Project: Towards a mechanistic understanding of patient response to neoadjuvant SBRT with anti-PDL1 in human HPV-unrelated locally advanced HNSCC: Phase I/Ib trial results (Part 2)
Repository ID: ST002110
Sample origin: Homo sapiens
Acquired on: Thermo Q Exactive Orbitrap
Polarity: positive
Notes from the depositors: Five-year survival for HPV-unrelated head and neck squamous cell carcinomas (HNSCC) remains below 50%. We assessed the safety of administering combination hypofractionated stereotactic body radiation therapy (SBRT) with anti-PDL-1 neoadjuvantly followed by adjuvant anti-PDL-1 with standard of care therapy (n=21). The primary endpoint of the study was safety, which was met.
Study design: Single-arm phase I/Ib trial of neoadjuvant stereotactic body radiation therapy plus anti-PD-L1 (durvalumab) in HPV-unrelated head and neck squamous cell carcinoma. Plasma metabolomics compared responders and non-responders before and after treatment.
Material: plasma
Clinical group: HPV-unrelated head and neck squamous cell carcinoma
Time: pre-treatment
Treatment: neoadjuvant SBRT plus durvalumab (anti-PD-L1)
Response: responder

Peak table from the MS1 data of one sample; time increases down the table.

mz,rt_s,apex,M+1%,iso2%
163.907,224,2.8e3,-,-
178.159,224,2.7e3,-,-
212.839,224,2.2e3,-,-
172.103,224,1.8e3,-,-
69.045,224,1.0e5,-,-
150.128,224,5.2e4,11,-
122.096,224,2.6e4,-,-
184.889,224,1.6e4,-,-
136.112,224,1.6e4,-,-
242.925,224,1.3e4,-,-
194.154,224,1.3e4,-,-
79.990,224,9.4e3,-,-
123.941,224,7.5e3,-,-
184.169,224,7.3e3,-,-
108.081,224,7.2e3,-,-
243.941,224,7.2e3,-,-
178.881,224,6.8e3,-,-
354.285,224,6.3e3,-,-
174.938,224,6.0e3,-,-
112.896,224,6.0e3,-,-
127.086,224,5.5e3,-,-
233.913,224,5.5e3,-,-
850.554,224,5.3e3,-,-
182.154,224,4.6e3,-,-
129.102,224,4.5e3,-,-
252.195,224,4.5e3,-,-
222.868,224,4.4e3,-,-
848.538,224,4.2e3,66,-
142.123,224,3.5e3,-,-
98.096,224,3.2e3,-,-
230.248,225,4.7e4,15,-
304.299,225,4.1e4,23,-
173.201,225,1.5e4,-,-
128.143,225,5.8e3,-,-
214.253,225,4.1e3,-,-
226.216,225,4.1e3,-,-
145.170,225,1.2e5,-,-
804.551,225,9.0e4,58,-
780.551,225,8.2e4,60,-
100.112,225,6.8e4,-,-
140.068,225,4.3e4,-,-
332.331,225,3.9e4,25,-
725.556,225,3.6e4,50,-
828.551,225,3.0e4,52,-
258.279,225,2.9e4,-,-
830.566,225,2.9e4,-,-
284.331,225,2.7e4,-,-
832.581,225,2.3e4,50,-
542.321,225,1.7e4,-,-
256.299,225,1.6e4,-,-
834.597,225,1.4e4,54,-
125.082,225,1.1e4,-,-
326.378,225,1.0e4,-,-
94.065,225,8.5e3,-,-
820.524,225,7.7e3,-,-
360.362,225,7.4e3,-,-
833.649,225,6.7e3,-,-
795.573,225,6.5e3,-,-
778.535,225,6.3e3,-,-
723.540,225,5.7e3,-,-
794.567,225,5.7e3,-,-
788.555,225,5.7e3,-,-
799.669,225,4.1e3,-,-
792.587,225,3.4e3,-,-
796.618,225,3.0e3,-,-
518.321,226,2.3e4,-,-
547.356,226,1.1e4,-,-
423.251,227,3.4e4,-,-
151.035,227,3.6e5,-,-
94.545,227,2.9e5,-,-
343.924,227,1.3e5,-,-
113.518,227,1.1e5,-,-
95.044,227,3.1e5,-,-
73.532,227,1.4e5,-,-
340.905,227,9.2e4,-,-
204.020,228,2.7e5,-,-
94.547,228,1.8e5,-,-
114.558,228,1.6e5,-,-
341.923,228,1.5e5,-,-
331.675,228,1.2e5,-,-
134.032,228,9.2e4,-,-
203.021,228,4.2e5,-,-
522.355,228,4.2e5,29,-
97.991,228,3.9e5,-,-
166.980,228,3.9e5,-,-
166.991,228,3.7e5,-,-
401.264,228,3.4e5,-,-
407.756,228,3.3e5,-,-
142.984,228,3.1e5,-,-
400.763,228,3.1e5,-,-
137.998,228,3.1e5,-,-
311.162,228,3.0e5,-,-
808.583,228,2.9e5,58,-
211.010,228,2.8e5,-,-
208.039,228,2.7e5,-,-
221.994,228,2.7e5,-,-
182.962,228,2.6e5,-,-
287.632,228,2.5e5,-,-
95.003,228,2.5e5,-,-
806.569,228,2.5e5,55,-
